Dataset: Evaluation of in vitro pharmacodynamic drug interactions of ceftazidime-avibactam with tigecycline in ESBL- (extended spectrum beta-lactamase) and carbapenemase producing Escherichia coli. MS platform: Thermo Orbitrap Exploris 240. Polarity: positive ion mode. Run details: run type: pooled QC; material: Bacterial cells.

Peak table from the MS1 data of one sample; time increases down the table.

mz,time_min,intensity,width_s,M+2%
408.2493,1.03,9.7e5,7,-
574.4174,1.03,7.4e5,7,-
679.4371,1.03,7.1e5,7,-
740.4906,1.03,6.0e5,8,-
86.0963,1.04,7.1e6,40,-
643.4382,1.04,3.4e6,9,-
560.4013,1.04,2.6e6,9,-
394.2335,1.04,2.3e6,14,-
350.2048,1.04,2.0e6,15,-
354.1788,1.04,1.4e6,18,-
366.1789,1.04,1.2e6,16,-
88.1120,1.04,1.1e6,14,-
313.1546,1.04,6.2e5,7,-
665.4203,1.04,6.1e5,5,-
332.2178,1.06,4.6e6,20,-
242.1863,1.06,3.8e6,24,-
326.2073,1.06,3.8e6,22,-
314.2073,1.06,3.7e6,21,-
338.2048,1.06,2.3e6,16,-
199.1440,1.06,2.1e6,14,-
336.1917,1.06,1.5e6,18,-
171.1491,1.06,9.2e5,16,-
631.4382,1.06,9.0e5,8,-
268.1292,1.06,6.4e5,13,-
302.2073,1.07,7.9e5,17,-
150.0582,1.11,3.2e6,44,-
245.1923,1.11,8.6e5,15,-
544.3703,1.11,7.3e5,15,-
172.0968,1.12,8.1e5,19,-
137.1072,1.14,6.1e5,14,-
155.0814,1.15,1.8e6,19,-
166.0861,1.20,5.8e6,7,-
166.0861,1.32,4.8e6,9,-
147.1127,1.34,9.4e5,90,-
594.3976,1.34,7.5e5,33,-
333.3343,1.37,2.1e6,30,-
299.2327,1.40,6.1e5,6,-
354.2386,1.43,9.6e5,5,-
315.2277,1.43,7.4e5,5,-
340.2229,1.46,5.4e6,5,-
370.2699,1.46,3.4e6,6,-
297.2170,1.46,1.8e6,5,-
251.1586,1.46,6.5e5,17,-
341.2068,1.46,6.5e5,5,-
283.2014,1.48,7.2e5,6,-
304.2997,1.49,4.2e6,29,3
301.2120,1.49,2.8e6,7,-
327.1913,1.49,1.4e6,5,-
359.2175,1.49,9.9e5,5,-
400.2805,1.49,6.0e5,5,-
344.2279,1.49,6.0e5,6,-
154.0862,1.51,5.8e6,17,-
252.1475,1.51,9.9e5,19,-
398.2284,1.51,6.4e5,7,-
283.1749,1.51,6.1e5,6,-
356.2543,1.52,4.1e6,5,-
195.1127,1.52,3.2e6,4,-
365.1858,1.52,2.0e6,4,-
467.3227,1.52,1.7e6,4,-
386.2649,1.52,1.1e6,5,-
245.1890,1.52,1.1e6,14,-
344.2437,1.52,7.5e5,4,-
368.2543,1.54,6.3e6,4,-
331.2015,1.54,5.5e6,4,-
287.1964,1.54,4.1e6,4,-
144.1018,1.54,3.5e6,4,-
325.1756,1.54,2.8e6,5,-
312.1916,1.54,1.8e6,5,-
363.2277,1.54,1.8e6,5,-
239.1489,1.54,1.3e6,7,-
349.2121,1.54,1.1e6,5,-
335.1963,1.54,9.8e5,6,-
112.1120,1.54,9.8e5,5,-
357.2019,1.54,9.1e5,4,-
317.1857,1.54,6.1e5,3,-
315.1739,1.54,6.0e5,3,-
213.1233,1.55,5.9e6,5,-
192.1019,1.55,5.9e6,4,-
261.1232,1.55,5.8e6,4,-
243.1703,1.55,5.1e6,4,-
191.1542,1.55,4.7e6,4,-
323.1423,1.55,2.8e6,4,-
202.0862,1.55,2.5e6,3,-
165.1385,1.55,2.4e6,3,-
273.1808,1.55,2.4e6,5,-
311.1600,1.55,2.2e6,4,-
453.3070,1.55,1.9e6,5,-
359.1601,1.55,1.8e6,4,-
294.1810,1.55,1.8e6,4,-
181.1335,1.55,1.2e6,6,-
195.1226,1.55,1.1e6,7,-
402.2387,1.55,1.0e6,4,-
397.2120,1.55,1.0e6,4,-
384.2492,1.55,1.0e6,4,-
372.2492,1.55,9.9e5,4,-
339.1703,1.55,9.3e5,4,-
167.0814,1.55,8.7e5,5,-
269.1859,1.55,7.4e5,5,-
343.1861,1.55,7.1e5,3,-
179.1542,1.55,6.9e5,3,-
285.1443,1.55,6.8e5,3,-
362.2070,1.55,6.7e5,4,-
319.1687,1.55,6.2e5,5,-
277.1546,1.55,6.0e5,5,-
275.1424,1.57,6.6e6,4,-
178.0684,1.57,6.1e6,4,-
370.2335,1.57,1.5e6,6,-
187.1229,1.57,8.1e5,3,-
295.1627,1.57,6.8e5,5,-
614.4115,1.57,6.5e5,6,-
151.1229,1.58,7.3e6,4,-
163.1229,1.58,1.5e6,10,-
178.1338,1.58,1.1e6,7,-
120.0654,1.60,2.6e6,197,-
243.1491,1.60,2.3e6,6,-
171.1127,1.60,1.2e6,6,-
373.1967,1.60,1.1e6,7,-
86.0599,1.60,8.5e5,5,-
106.0497,1.62,1.2e6,111,-
603.3593,1.63,2.5e6,5,-
280.1654,1.63,1.6e6,6,-
170.1174,1.63,1.5e6,6,-
381.1631,1.63,1.5e6,6,-
397.1370,1.63,1.0e6,5,-
271.1651,1.65,5.0e6,5,-
243.1702,1.65,3.2e6,4,-
515.3436,1.65,2.1e6,3,-
501.3279,1.65,1.6e6,4,-
239.1389,1.65,1.4e6,11,-
309.1209,1.65,9.0e5,3,-
341.1705,1.65,8.0e5,5,-
340.2229,1.66,8.4e6,4,-
257.1495,1.66,6.2e6,5,-
329.2069,1.66,2.7e6,5,-
358.2335,1.66,2.5e6,5,-
416.2389,1.66,2.2e6,6,-
589.3799,1.66,1.6e6,5,-
363.1913,1.66,1.4e6,4,-
228.1230,1.66,1.1e6,5,-
169.0970,1.66,1.1e6,6,-
279.1321,1.66,1.0e6,6,-
501.2914,1.66,7.7e5,4,-
298.1760,1.66,7.6e5,7,-
183.0915,1.68,7.9e6,3,-
344.2178,1.68,6.9e6,4,-
291.1337,1.68,6.1e6,4,-
343.1863,1.68,5.8e6,3,-
552.3388,1.68,5.2e6,4,-
72.0806,1.68,4.2e6,48,-
315.1912,1.68,3.7e6,6,-
600.3603,1.68,3.4e6,4,-
414.2597,1.68,3.2e6,4,-
305.1491,1.68,3.1e6,4,-
301.1756,1.68,3.1e6,3,-
338.2072,1.68,3.1e6,3,-
377.1703,1.68,2.9e6,4,-
345.2018,1.68,2.9e6,4,-
288.1915,1.68,2.7e6,5,-
312.1916,1.68,2.6e6,5,-
293.1489,1.68,2.4e6,4,-
570.3491,1.68,2.4e6,6,-
402.2235,1.68,2.4e6,5,-
371.2288,1.68,2.2e6,5,-
400.2441,1.68,2.1e6,3,-
329.1705,1.68,2.0e6,7,-
172.0967,1.68,2.0e6,4,-
208.0968,1.68,1.9e6,3,-
313.1757,1.68,1.8e6,4,-
137.1072,1.68,1.7e6,8,-
404.2179,1.68,1.6e6,4,-
346.1760,1.68,1.6e6,4,-
411.2600,1.68,1.5e6,5,-
402.2384,1.68,1.4e6,3,-
331.1862,1.68,1.3e6,5,-
323.1601,1.68,1.3e6,4,-
386.2072,1.68,1.3e6,3,-
372.1915,1.68,1.2e6,4,-
385.2443,1.68,1.2e6,6,-
379.1861,1.68,1.2e6,7,-
325.1757,1.68,1.1e6,5,-
285.1807,1.68,1.1e6,4,-
182.0810,1.68,1.1e6,6,-
254.1498,1.68,1.0e6,5,-
214.1073,1.68,9.9e5,4,-
354.2021,1.68,9.7e5,3,-
365.2071,1.68,9.2e5,5,-
425.2758,1.68,8.9e5,5,-
398.2284,1.68,8.7e5,3,-
442.2547,1.68,8.5e5,3,-
471.2811,1.68,8.4e5,6,-
358.1756,1.68,8.3e5,4,-
406.2336,1.68,8.0e5,3,-
378.2017,1.68,8.0e5,3,-
450.2228,1.68,7.7e5,6,-
310.1760,1.68,7.3e5,7,-
464.2387,1.68,6.8e5,5,-
515.3073,1.68,6.2e5,3,-
418.1984,1.68,6.2e5,4,-
166.0861,1.69,7.7e6,24,-
360.1914,1.69,7.5e6,4,-
